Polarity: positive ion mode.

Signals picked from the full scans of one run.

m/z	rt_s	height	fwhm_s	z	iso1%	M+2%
578.565	964	7.9e1	8	-	-	-
566.570	965	7.4e1	34	-	-	-
552.555	966	6.5e1	17	-	-	-
606.604	968	6.9e1	50	1	55	-
336.328	972	2.1e2	4	1	26	-
594.602	975	6.9e1	45	1	39	-
592.584	979	7.2e1	6	-	-	-
144.987	986	7.8e1	90	-	-	-
606.598	990	6.7e1	11	-	-	-
634.632	991	6.5e1	22	1	34	67
612.189	991	1.0e2	10	1	41	-
624.209	992	9.2e1	4	1	54	-
610.191	993	2.0e2	9	1	62	-
101.073	994	1.5e2	93	-	-	-
578.566	997	6.5e1	19	-	-	-
413.270	1000	9.1e2	4	1	31	-
429.252	1000	7.1e1	4	-	-	-
391.287	1000	6.1e2	4	1	27	-
803.555	1000	2.2e2	3	1	59	21
149.028	1000	1.8e2	4	1	12	-
783.578	1001	6.8e1	4	-	-	-
393.303	1002	3.0e2	4	1	25	-
371.316	1002	7.6e1	3	-	-	-
536.173	1010	2.9e2	6	1	56	40
541.131	1011	6.6e1	6	-	-	-
391.295	1016	6.6e1	10	-	-	-
228.198	1020	1.0e2	5	-	-	-
339.344	1020	1.3e3	3	-	-	-
675.682	1020	3.2e2	3	1	52	17
250.181	1020	2.2e2	5	-	-	-
321.322	1020	2.0e2	3	1	28	-
338.788	1020	1.5e2	2	-	-	-
406.337	1020	8.7e1	4	1	31	-
312.334	1021	9.4e1	3	-	-	-
606.607	1023	8.1e1	12	-	-	-
622.631	1023	7.1e1	14	-	-	-
580.586	1023	8.4e1	15	-	-	-
576.551	1023	6.5e1	14	1	60	-
618.601	1024	7.3e1	33	-	-	-
610.635	1024	6.4e1	7	1	43	-
608.616	1024	8.0e1	15	-	-	-
604.588	1025	6.9e1	18	1	62	-
594.599	1026	8.2e1	45	-	-	-
578.569	1026	6.9e1	14	-	-	-
566.568	1026	7.2e1	50	-	-	-
552.557	1026	6.5e1	7	-	-	-
582.600	1027	7.4e1	35	-	-	-
580.588	1028	6.8e1	4	-	-	-
592.584	1029	8.2e1	41	-	-	-
680.486	1029	9.4e1	7	1	49	-
742.505	1029	7.7e1	8	1	50	-
564.557	1029	6.8e1	17	-	-	-
750.529	1030	6.4e2	6	1	47	16
708.518	1030	5.4e2	6	1	51	14
764.540	1030	5.3e2	7	1	44	13
763.525	1030	4.8e2	6	-	-	-
663.461	1030	3.6e2	6	1	48	16
685.443	1030	5.6e2	6	1	43	13
747.531	1030	1.1e2	5	1	62	-
701.421	1030	7.9e1	7	1	54	23
694.502	1031	3.6e2	7	1	51	17
636.640	1033	6.6e1	13	-	-	-
622.636	1033	6.5e1	6	-	-	-
580.584	1034	8.0e1	23	-	-	-
578.570	1035	7.3e1	12	-	-	-
648.639	1036	7.2e1	6	-	-	-
624.643	1037	7.0e1	20	-	-	-
634.626	1040	6.7e1	6	-	-	-
620.616	1040	8.5e1	48	-	-	-
610.624	1041	7.2e1	17	-	-	-
582.602	1042	6.9e1	10	-	-	-
632.609	1042	6.6e1	7	-	-	-
622.634	1043	7.3e1	4	-	-	-
618.597	1044	6.5e1	13	-	-	-
576.548	1044	6.4e1	10	-	-	-
636.642	1044	7.1e1	14	-	-	-
636.649	1045	7.5e1	5	-	-	-
550.538	1046	6.4e1	19	-	-	-
797.527	1047	4.2e2	3	1	52	16
792.574	1047	1.4e2	3	1	52	-
608.616	1049	9.6e1	23	-	-	-
634.627	1049	7.4e1	25	-	-	-
622.625	1049	7.2e1	12	-	-	-
606.599	1052	8.5e1	44	-	-	-
648.645	1054	6.6e1	40	-	-	-
105.959	1056	6.8e1	4	-	-	-
467.113	1057	1.1e2	4	-	-	-
566.562	1057	6.5e1	5	-	-	-
226.960	1057	8.1e1	10	-	-	-
592.591	1059	7.4e1	6	-	-	-
552.554	1059	6.6e1	18	-	-	-
632.603	1059	6.5e1	3	-	-	-
590.565	1059	7.2e1	29	-	-	-
576.548	1059	6.8e1	13	-	-	-
226.956	1059	6.7e1	12	-	-	-
636.648	1060	6.9e1	4	-	-	-
604.579	1060	6.6e1	9	-	-	-
610.635	1062	6.6e1	4	1	40	-
622.631	1063	7.6e1	14	-	-	-
620.610	1063	6.9e1	5	1	62	-
646.635	1063	6.7e1	14	1	49	-
608.617	1064	7.8e1	13	-	-	-
566.570	1064	7.6e1	9	-	-	-
578.566	1064	7.0e1	22	-	-	-
564.551	1065	7.4e1	22	-	-	-
618.595	1065	6.8e1	7	1	62	-
552.546	1065	6.4e1	5	-	-	-
580.587	1066	7.4e1	3	-	-	-
662.666	1066	6.7e1	8	-	-	-
103.959	1067	1.5e2	15	-	-	-
144.983	1068	4.3e2	15	-	-	-
146.984	1068	2.4e2	15	-	-	-
528.860	1068	8.4e1	3	-	-	-
486.826	1069	4.1e2	3	1	42	49
494.817	1069	3.1e2	2	-	-	-
491.823	1069	2.2e2	2	-	-	-
445.805	1069	1.7e2	4	-	-	-
447.806	1069	1.4e2	2	-	-	-
450.796	1069	1.3e2	2	-	-	-
495.810	1069	1.2e2	2	-	-	-
484.832	1069	8.6e1	3	-	-	-
106.090	1069	8.3e1	2	-	-	-
184.988	1069	4.3e2	3	-	-	-
149.957	1069	4.1e2	2	-	-	-
143.964	1069	3.1e2	3	-	-	-
153.955	1069	2.3e2	2	-	-	-
223.992	1069	1.6e2	5	-	-	-
758.576	1069	9.6e1	3	1	60	-
102.510	1069	9.1e1	2	-	-	-
182.973	1070	3.2e2	5	-	-	-
243.892	1070	1.3e2	4	-	-	-
270.893	1070	1.1e2	4	-	-	-
145.934	1070	6.8e1	8	-	-	-
241.888	1071	4.3e2	7	-	-	-
282.913	1071	9.1e1	6	-	-	-
242.891	1073	9.9e1	7	-	-	-
341.820	1073	6.5e1	2	-	-	-
131.932	1073	9.3e1	4	-	-	-
213.895	1074	8.4e1	6	-	-	-
131.936	1074	8.1e1	6	-	-	-
158.963	1076	4.7e2	19	-	-	-
110.020	1077	2.1e2	18	-	-	-
128.955	1077	1.8e2	21	-	-	-
147.972	1078	6.6e1	12	-	-	-
154.994	1079	1.7e2	12	-	-	-
182.988	1079	2.0e2	13	-	-	-
111.979	1079	1.2e2	9	-	-	-
171.998	1079	6.5e1	15	-	-	-
130.970	1080	2.7e2	20	1	8	-
113.963	1081	5.8e2	29	-	-	-
114.971	1081	7.4e1	15	-	-	-
363.798	1081	6.4e1	10	-	-	-
287.895	1082	1.2e2	20	-	-	-
139.971	1083	7.5e1	10	-	-	-
141.959	1083	6.1e2	48	-	-	-
159.972	1083	7.0e1	26	-	-	-
246.868	1088	1.8e2	20	1	12	-
139.968	1089	6.9e1	17	-	-	-
114.969	1091	6.7e1	11	-	-	-
142.965	1092	7.0e1	31	-	-	-
